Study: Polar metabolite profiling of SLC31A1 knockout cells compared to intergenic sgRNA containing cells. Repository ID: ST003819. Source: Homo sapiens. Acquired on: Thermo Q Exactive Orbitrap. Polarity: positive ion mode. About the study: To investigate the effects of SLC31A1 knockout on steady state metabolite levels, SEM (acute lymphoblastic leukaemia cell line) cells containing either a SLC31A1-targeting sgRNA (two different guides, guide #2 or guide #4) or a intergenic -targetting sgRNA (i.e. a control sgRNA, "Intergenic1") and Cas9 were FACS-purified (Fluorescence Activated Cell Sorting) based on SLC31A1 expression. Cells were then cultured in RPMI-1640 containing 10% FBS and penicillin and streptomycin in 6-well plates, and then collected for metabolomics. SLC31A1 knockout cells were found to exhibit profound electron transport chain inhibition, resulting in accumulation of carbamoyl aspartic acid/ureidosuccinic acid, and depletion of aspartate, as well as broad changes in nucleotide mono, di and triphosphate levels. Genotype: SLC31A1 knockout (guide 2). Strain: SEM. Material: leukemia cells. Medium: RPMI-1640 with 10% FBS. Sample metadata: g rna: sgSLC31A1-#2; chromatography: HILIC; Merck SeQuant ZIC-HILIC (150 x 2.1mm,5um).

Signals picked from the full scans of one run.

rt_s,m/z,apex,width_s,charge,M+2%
613,102.055,2.4e6,42,-,-
614,146.165,1.6e6,21,1,-
618,166.071,7.5e7,19,1,1
618,120.066,2.9e6,12,1,-
618,245.113,2.5e6,12,1,-
618,608.088,1.4e6,13,1,-
621,83.060,1.8e6,8,1,-
622,120.066,2.5e6,16,1,-
623,230.066,4.0e6,15,1,-
629,260.076,8.8e6,13,1,1
631,231.097,2.4e6,12,1,-
635,249.045,2.4e6,10,-,-
636,164.055,1.6e6,10,1,-
637,171.113,5.8e6,50,-,-
637,231.011,4.5e6,10,1,2
641,269.077,1.3e6,10,1,-
642,236.076,1.2e6,34,-,-
643,207.061,1.2e6,12,1,-
644,263.124,3.7e6,10,1,-
648,128.034,1.1e6,13,1,-
650,171.113,5.4e6,8,-,-
650,83.060,1.5e6,127,-,-
654,706.224,1.5e6,30,-,-
656,618.197,1.5e6,27,-,-
656,705.938,1.2e6,30,1,-
657,617.947,1.8e6,29,-,-
658,136.062,2.9e6,7,-,-
658,618.072,2.0e6,26,-,-
658,706.081,1.4e6,29,-,-
659,529.970,3.0e6,14,1,17
660,508.003,1.5e7,14,1,3
661,136.062,5.9e6,26,1,-
661,617.821,1.4e6,23,-,-
661,570.998,1.4e6,14,1,16
664,348.070,1.1e6,21,1,-
666,261.072,1.5e6,12,1,-
667,337.171,2.3e6,14,1,-
667,247.094,1.9e6,26,-,-
667,188.176,1.3e6,62,1,-
671,228.050,1.6e6,10,1,-
673,210.061,3.7e6,9,1,-
673,274.055,1.2e6,12,1,-
675,231.011,2.3e6,10,1,-
675,180.050,1.6e6,9,1,-
677,291.129,3.2e6,9,1,-
681,709.790,2.9e6,33,-,-
682,621.568,1.1e6,31,-,-
682,710.505,1.1e6,26,-,-
684,171.113,5.5e6,34,-,-
684,710.076,3.9e6,31,1,-
684,710.362,1.9e6,29,-,-
685,710.219,2.7e6,31,-,-
685,828.255,1.7e6,31,-,-
686,134.045,2.2e7,12,1,1
686,177.051,1.9e7,12,1,1
686,199.033,1.9e7,13,1,1
686,159.040,3.8e6,10,1,-
686,267.063,2.6e6,10,1,-
686,88.039,2.2e6,12,-,-
686,621.192,1.3e6,31,2,-
687,828.088,1.8e6,22,-,-
688,709.933,3.9e6,34,1,-
688,621.317,1.7e6,33,-,-
688,827.921,1.6e6,20,2,-
688,621.442,1.6e6,29,-,-
688,130.050,1.6e6,25,-,-
688,709.646,1.2e6,30,-,-
689,171.113,5.8e6,12,-,-
689,327.079,5.2e6,10,1,2
689,305.098,5.1e6,10,1,2
689,242.642,3.5e6,15,2,-
691,203.150,1.1e6,15,1,-
693,277.103,2.1e6,9,1,-
709,171.113,5.6e6,16,-,-
719,307.076,1.2e6,11,1,-
721,276.195,1.5e6,476,-,-
722,239.139,2.6e6,468,1,-
723,484.975,1.3e6,13,1,5
724,172.133,1.2e6,443,-,-
731,317.047,1.8e6,16,1,-
733,201.039,3.5e6,15,1,-
742,215.016,2.1e6,13,1,-
743,171.113,5.9e6,22,-,-
751,104.071,4.3e6,254,-,-
757,344.049,1.9e6,12,1,5
757,263.087,1.6e6,11,1,-
758,328.075,9.3e6,12,1,2
758,306.093,4.1e6,11,1,2
763,116.071,1.7e6,16,1,-
764,133.097,1.9e6,18,-,-
776,234.077,4.3e6,53,1,3
778,171.113,5.8e6,21,-,-
778,161.128,1.8e6,19,-,-
812,172.133,1.2e6,6,-,-
815,246.181,1.2e6,20,1,-
823,146.165,2.8e6,49,-,-
826,130.086,2.5e6,15,1,-
827,155.127,1.0e7,19,-,-
827,137.103,7.0e6,19,-,-
827,147.113,3.2e6,15,1,-
827,172.133,1.2e6,24,-,-
830,322.076,4.7e6,11,1,2
831,344.058,5.4e6,11,1,2
840,171.113,3.6e6,10,-,-
855,130.097,1.5e6,7,-,-
858,130.097,1.6e6,15,-,-
859,175.119,1.2e8,25,1,-
859,146.165,3.5e6,27,-,-
859,158.092,1.8e6,24,-,-
859,176.116,1.7e6,25,-,-
861,172.133,1.3e6,64,-,-
862,118.086,5.9e6,257,-,-
863,185.127,7.2e7,25,-,-
864,184.124,3.4e6,23,-,-
884,146.165,3.9e6,27,-,-
886,171.113,3.2e6,40,-,-
890,171.113,3.4e6,5,-,-
898,171.113,3.3e6,7,-,-
899,118.086,5.5e6,70,-,-
899,146.165,3.1e6,35,-,-
915,171.113,3.3e6,20,-,-
933,104.071,3.0e6,180,-,-
933,257.933,1.8e6,19,-,-
935,337.899,1.4e6,16,-,-
936,171.113,4.3e6,42,-,-
958,146.165,2.6e6,23,-,-
960,172.133,1.3e6,60,-,-
966,152.047,1.3e6,28,-,-
967,118.086,5.3e6,130,-,-
967,171.113,3.3e6,66,-,-
967,172.133,1.2e6,54,-,-
1000,152.047,1.3e6,39,-,-
1018,172.133,1.2e6,12,-,-
1025,146.165,3.4e6,66,-,-
1030,172.133,1.1e6,7,-,-
1039,152.047,1.3e6,15,-,-
1049,146.165,4.6e6,27,1,-
1049,172.133,1.2e6,16,-,-
1051,152.047,1.3e6,12,-,-
1057,146.165,3.2e6,5,-,-
1060,135.076,2.8e6,28,1,-
1062,152.047,1.2e6,8,-,-
1065,171.113,2.3e6,62,-,-
1065,152.047,1.2e6,26,-,-
1074,146.165,3.6e6,32,-,-
1078,234.077,3.2e6,144,-,-
1084,128.953,3.2e8,9,-,-
1084,212.033,1.5e6,24,1,7
1085,252.928,3.6e6,18,1,-
1085,658.773,2.3e6,15,1,-
1085,358.892,2.2e6,16,-,-
1085,212.936,1.4e6,18,-,-
1085,716.828,1.4e6,16,1,8
1086,234.917,7.4e7,18,1,1
1086,446.846,1.4e7,16,1,3
1086,318.900,8.0e6,17,1,3
1086,402.882,6.3e6,16,1,3
1086,208.938,4.9e6,18,-,-
1086,508.846,3.3e6,15,1,4
1086,314.902,3.0e6,17,-,-
1086,592.828,2.6e6,16,1,5
1086,654.828,2.3e6,15,1,-
1086,614.809,1.9e6,16,-,-
1086,636.791,1.8e6,15,1,-
1086,548.865,1.7e6,16,1,-
1086,698.791,1.3e6,16,-,-
1086,738.810,1.3e6,15,1,-
1088,128.953,3.3e8,12,1,1
1088,274.910,6.9e7,18,1,2
1088,340.881,3.6e7,17,1,2
1088,168.946,2.6e7,20,-,-
1088,380.874,2.2e7,16,1,2
1088,486.838,7.9e6,16,-,-
1088,552.810,6.0e6,15,1,4
1088,424.864,5.9e6,16,1,4
1088,486.864,3.4e6,16,1,5
1088,592.802,2.5e6,15,1,13
1088,530.828,2.5e6,16,1,5
1088,420.866,1.3e6,16,-,-
1089,296.918,4.0e6,20,1,4
1089,464.882,2.9e6,16,1,-
1089,676.809,1.8e6,15,1,-
1089,632.846,1.7e6,16,1,7
1090,570.846,2.6e6,16,-,-
1090,128.948,2.2e6,21,-,-
1090,128.957,1.8e6,18,-,-
1090,526.883,1.3e6,17,1,-
1090,128.915,1.2e6,13,-,-
1094,146.165,3.0e6,5,-,-
1104,250.891,1.9e6,13,1,7
1104,290.884,1.5e6,13,1,7
1106,146.165,3.3e6,12,-,-
1107,144.927,1.3e7,11,1,7
1109,160.901,6.7e6,6,-,-
1111,78.956,1.5e6,20,-,-
1113,160.901,8.8e6,15,1,14
1117,176.875,4.6e6,16,1,24
1117,94.930,2.7e6,17,-,-
1118,250.051,4.4e6,41,-,-
1122,146.165,3.3e6,12,-,-
